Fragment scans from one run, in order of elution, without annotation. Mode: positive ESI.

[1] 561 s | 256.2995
mz,intensity
256.300,100
144.175,14

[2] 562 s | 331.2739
mz,intensity
331.274,100
271.242,45
163.148,31
215.180,15
109.101,10
201.164,10
175.148,9
173.133,9
98.984,8
229.195,8
314.247,7
145.101,6
149.133,6
95.085,5

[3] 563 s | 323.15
mz,intensity
323.146,100
251.125,17
109.065,1
81.070,1

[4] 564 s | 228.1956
mz,intensity
95.085,100
175.148,77
109.101,67
81.070,40
83.086,38
193.159,33
97.101,28
133.101,24
119.085,20
147.117,14
228.196,13
93.070,13
151.148,12
111.080,12

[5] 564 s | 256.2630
mz,intensity
256.264,100
238.253,18
95.086,13
81.070,7
109.101,6
85.065,5
242.147,4
83.086,4
178.131,3
144.174,3
150.136,2
113.096,2
97.101,1
123.117,1

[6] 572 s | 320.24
mz,intensity
320.237,100
85.101,2
261.220,1
194.155,1
135.080,1
109.101,1

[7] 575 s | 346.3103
mz,intensity
346.311,100
233.190,18
114.128,13
135.080,4
177.127,3
278.219,3
234.185,3
247.205,2
100.112,2
310.246,2
121.065,2
328.300,2
121.101,1
81.070,1

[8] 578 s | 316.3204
mz,intensity
106.086,100
88.076,42
85.101,15
102.091,3
298.308,2

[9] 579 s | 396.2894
mz,intensity
96.081,100
136.076,70
378.279,44
94.065,41
93.070,31
188.107,28
121.065,27
121.101,26
108.081,21
269.190,16
119.086,15
107.086,15
157.101,14
95.049,13

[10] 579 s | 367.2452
mz,intensity
367.246,100
352.182,1

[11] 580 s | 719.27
mz,intensity
409.024,100
97.028,73
237.010,50
391.014,21
311.257,15
329.058,14
81.070,3
83.086,3
95.086,3
97.101,2
93.070,2
195.000,2
135.117,2
121.101,2

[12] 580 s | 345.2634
mz,intensity
277.216,100
113.096,63
85.101,50
309.242,41
121.101,37
95.086,36
139.112,32
295.226,32
107.086,26
93.070,24
81.070,24
149.096,20
109.101,19
165.127,19

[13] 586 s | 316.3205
mz,intensity
316.323,100
106.086,26
88.076,13
85.101,2
298.309,1

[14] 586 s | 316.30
mz,intensity
106.086,100
88.076,47
85.101,8
298.310,4

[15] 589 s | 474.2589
mz,intensity
431.217,100
311.257,27
413.206,26
474.260,21
120.966,11
195.003,8
351.251,4
176.992,3
145.998,3
164.008,3
81.070,2
333.240,2
121.101,2
95.085,2

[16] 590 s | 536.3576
mz,intensity
104.107,100
536.358,78
132.102,20
86.097,4

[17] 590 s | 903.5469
mz,intensity
311.258,100
434.267,31
452.278,27
391.226,4
280.262,3
81.070,2
83.049,2
237.223,2
443.191,2
520.341,2
235.962,2
784.459,2
525.546,2
216.064,2

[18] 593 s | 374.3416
mz,intensity
374.342,100
85.101,11
114.128,10
135.080,3
166.123,2
126.128,2
261.221,2
248.201,2
292.263,2
127.148,1
191.143,1
83.086,1

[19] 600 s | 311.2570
mz,intensity
311.257,100
81.070,28
83.086,27
95.085,25
121.101,22
97.101,19
135.117,18
93.070,13
107.085,12
109.101,11
149.132,8
79.054,7
123.117,7
111.117,6

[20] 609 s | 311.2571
mz,intensity
311.257,100
81.070,16
83.086,15
95.086,15
97.101,11
121.101,11
135.117,8
93.070,6
109.101,6
107.086,6
79.054,4
123.117,4
149.133,4
111.117,3

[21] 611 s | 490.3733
mz,intensity
490.374,100
104.107,84
132.102,16
112.112,4
86.097,3
95.086,1

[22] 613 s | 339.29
mz,intensity
339.289,100
95.085,15
83.086,12
81.070,11
109.101,9
97.101,8
121.101,8
135.117,8
93.070,5
79.054,4
107.085,4
111.117,4
97.065,3
149.133,3

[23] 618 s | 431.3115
mz,intensity
145.061,100
106.050,45
326.268,34
413.302,29
298.274,29
280.263,20
116.034,16
395.291,16
95.085,11
163.072,8
109.101,7
251.236,7
187.072,6
135.116,5

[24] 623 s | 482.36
mz,intensity
104.107,100
482.360,20
184.073,13
86.096,10
125.000,6

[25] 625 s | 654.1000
mz,intensity
411.191,100
490.210,36
164.008,32
120.966,25
413.207,24
447.167,24
454.232,19
176.992,17
327.208,7
184.074,5
398.420,5
447.342,5
359.748,4
119.085,4

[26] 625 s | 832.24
mz,intensity
355.070,100
299.061,87
91.057,60
239.095,56
285.009,44
167.055,42
359.028,29
225.043,24
149.045,19
344.976,18
221.085,13
373.082,12
281.051,11
447.347,9

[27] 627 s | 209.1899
mz,intensity
209.190,100
167.143,27
153.127,22
111.080,17
95.086,14
125.096,14
83.049,12
135.116,7
97.065,7
109.101,7
107.085,7
149.133,5
123.080,5
93.070,4

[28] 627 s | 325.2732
mz,intensity
325.273,100
95.085,26
83.086,24
81.070,22
97.101,19
121.101,17
135.117,14
109.101,13
93.070,11
107.086,9
149.132,7
111.117,6
79.054,6
123.116,5

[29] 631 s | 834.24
mz,intensity
91.057,100
299.061,100
355.070,94
239.095,74
357.068,59
167.055,56
285.009,51
301.059,39
300.062,38
356.071,38
225.043,31
359.028,21
361.027,21
149.045,21

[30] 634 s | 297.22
mz,intensity
297.223,100
95.086,13
81.070,11
109.101,10
279.232,10
123.117,8
121.101,6
137.133,6
135.117,5
107.085,5
177.164,5
149.133,4
83.086,4
247.241,4

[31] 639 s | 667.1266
mz,intensity
503.238,100
195.003,61
176.992,29
505.253,25
309.242,13
411.191,9
311.257,8
485.227,7
269.039,5
349.235,5
95.086,4
81.070,4
413.205,3
429.202,2

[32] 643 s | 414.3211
mz,intensity
271.154,100
121.065,58
165.091,46
89.060,40
133.086,23
85.101,17
209.117,13
397.297,7
291.233,6
93.070,6
147.080,6
177.112,6
95.085,5
247.206,5

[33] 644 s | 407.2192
mz,intensity
309.242,100
95.086,37
81.070,34
98.984,31
235.206,24
109.101,20
155.010,17
217.195,17
93.070,14
133.101,12
119.085,12
173.021,11
121.101,11
79.054,9

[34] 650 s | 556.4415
mz,intensity
89.060,100
133.086,55
85.101,18
177.112,17
539.416,9
257.248,7
117.091,6
371.227,5
447.348,5
97.101,5
87.044,5
301.272,4
221.138,3
111.117,3

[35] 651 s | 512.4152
mz,intensity
89.060,100
133.086,57
177.112,17
85.101,17
495.389,14
327.201,9
257.247,8
117.091,6
447.346,5
97.101,5
301.273,4
87.044,4
111.117,3
213.221,3

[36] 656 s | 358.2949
mz,intensity
90.055,100
340.285,16
81.070,6
97.101,6
83.086,5
95.085,4
109.101,4
121.101,4
135.117,4
280.263,4
295.263,3
149.133,3
111.117,2
233.226,1

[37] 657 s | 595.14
mz,intensity
299.061,100
355.070,29
285.009,17
225.043,15
91.057,15
281.051,10
223.064,10
283.030,7
297.082,5
373.079,4
268.978,3
447.348,2
227.022,2
168.189,1

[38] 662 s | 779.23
mz,intensity
227.176,100
86.096,62
199.181,58
553.414,49
228.179,45
213.160,41
326.243,38
91.057,36
340.259,36
341.263,34
440.331,33
327.246,31
439.327,27
666.498,23

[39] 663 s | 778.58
mz,intensity
227.176,100
552.412,65
86.096,63
340.260,54
199.180,50
326.243,49
213.160,48
439.328,47
91.057,33
665.497,27
453.342,26
357.067,24
299.059,20
185.164,19

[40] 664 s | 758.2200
mz,intensity
299.061,100
359.029,38
167.055,36
91.057,34
239.095,25
225.043,19
344.977,17
149.045,15
355.070,13
415.037,13
429.089,11
281.050,10
285.009,10
221.084,8

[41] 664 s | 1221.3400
mz,intensity
355.070,100
91.057,98
285.009,88
299.061,78
359.028,76
356.071,43
167.055,40
360.029,38
300.062,32
429.088,27
225.043,25
286.010,22
239.095,19
149.045,17

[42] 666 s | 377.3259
mz,intensity
89.060,100
133.086,41
195.123,28
85.101,18
107.070,8
177.112,7
151.097,7
377.323,7
156.138,2
129.983,2
83.086,2
91.924,2
372.777,2
141.160,2

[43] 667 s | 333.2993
mz,intensity
89.060,100
151.096,31
133.086,18
85.101,15
87.044,5
107.070,3
97.101,2
83.086,1
155.928,1
81.070,1
124.964,1

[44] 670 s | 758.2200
mz,intensity
299.061,100
359.028,38
167.055,37
91.057,35
239.095,24
225.043,20
344.977,16
149.045,14
415.037,14
355.070,13
429.089,10
285.009,10
281.050,10
221.084,8

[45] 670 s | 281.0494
mz,intensity
266.999,100
281.051,73
171.788,19

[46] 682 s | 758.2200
mz,intensity
299.061,100
359.029,40
91.057,38
167.056,36
239.095,21
225.042,16
344.976,15
415.035,15
429.089,11
281.052,11
149.044,11
355.070,10
283.029,7
285.009,7

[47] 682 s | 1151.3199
mz,intensity
91.057,100
357.068,59
355.070,48
299.061,47
285.009,45
361.027,44
356.070,38
300.062,36
287.007,36
167.055,35
359.028,33
301.059,31
286.009,30
358.069,30

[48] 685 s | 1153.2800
mz,intensity
1153.283,100
91.057,41
357.070,25
287.006,18
299.061,17
361.026,16
356.071,9
359.067,8
301.059,8
358.069,8
359.026,7
285.009,7
360.026,7
362.028,7

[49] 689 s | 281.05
mz,intensity
266.999,100
281.051,85
85.028,52
91.058,47
143.105,39

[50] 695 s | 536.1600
mz,intensity
299.061,100
167.055,30
344.976,16
149.045,13
91.057,13
415.036,12
281.050,11
359.028,9
239.095,8
283.030,6
225.043,5
223.064,4
503.107,3
447.347,3

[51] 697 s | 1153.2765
mz,intensity
1153.280,100
91.057,52
357.068,31
301.058,23
285.008,19
361.026,19
362.027,17
356.070,17
287.007,17
358.069,16
355.068,16
299.061,15
300.062,15
93.054,14

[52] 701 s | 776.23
mz,intensity
355.070,100
299.061,90
91.057,76
359.029,68
285.009,66
223.064,31
167.055,30
225.043,27
429.089,26
371.101,25
281.051,12
268.979,10
149.045,8
447.345,6

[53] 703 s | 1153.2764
mz,intensity
1153.277,100
91.057,42
357.067,28
361.024,21
299.063,12
359.026,11
301.058,10
355.068,9
285.008,9
287.007,8
345.009,8
356.073,8
358.070,7
1150.980,7

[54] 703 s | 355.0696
mz,intensity
91.057,100
285.009,78
355.070,70
90.977,31
82.945,26
268.979,21
303.020,8
262.328,5
87.045,5
128.890,5

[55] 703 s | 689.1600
mz,intensity
356.071,100
355.070,88
91.057,81
285.009,51
286.010,34
299.061,31
300.061,26
167.055,22
239.095,17
416.037,16
374.081,11
415.036,9
268.979,9
240.096,9

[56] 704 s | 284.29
mz,intensity
88.076,100
238.123,70
103.075,65
193.171,52
150.194,50

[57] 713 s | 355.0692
mz,intensity
91.057,100
285.009,91
355.070,70
268.977,18
303.019,12
266.999,3
90.977,3
93.037,3
75.026,2
114.073,1
82.945,1
339.040,1

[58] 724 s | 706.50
mz,intensity
495.266,100
439.203,58
607.392,47
551.328,47
663.453,33
383.140,27
327.078,10
499.910,1
187.795,1
386.740,1
91.057,1
264.901,1
283.218,1
133.014,1

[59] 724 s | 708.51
mz,intensity
495.265,100
607.392,67
439.203,53
551.328,53
663.455,41
383.141,22
327.077,11
497.271,10
609.393,8
441.210,4
552.337,3
665.460,3
279.978,2
615.527,2

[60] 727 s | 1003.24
mz,intensity
1003.245,100
91.057,77
357.068,32
299.062,30
301.060,25
285.008,25
167.055,24
356.070,22
360.027,22
361.029,21
359.027,21
355.071,21
300.062,18
286.009,11

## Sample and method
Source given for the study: environmental samples
Acquired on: Q Exactive
Preparation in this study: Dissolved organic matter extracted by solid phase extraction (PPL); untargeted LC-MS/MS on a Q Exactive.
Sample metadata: material: coral reef dissolved organic matter (PPL extract); extract: solid phase extraction PPL; setting: coral reef incubation experiment
Project: Coral reef DOM - REACTOME Hawaii 2017
Tags: Coral, Incubation, Marine DOM
MassIVE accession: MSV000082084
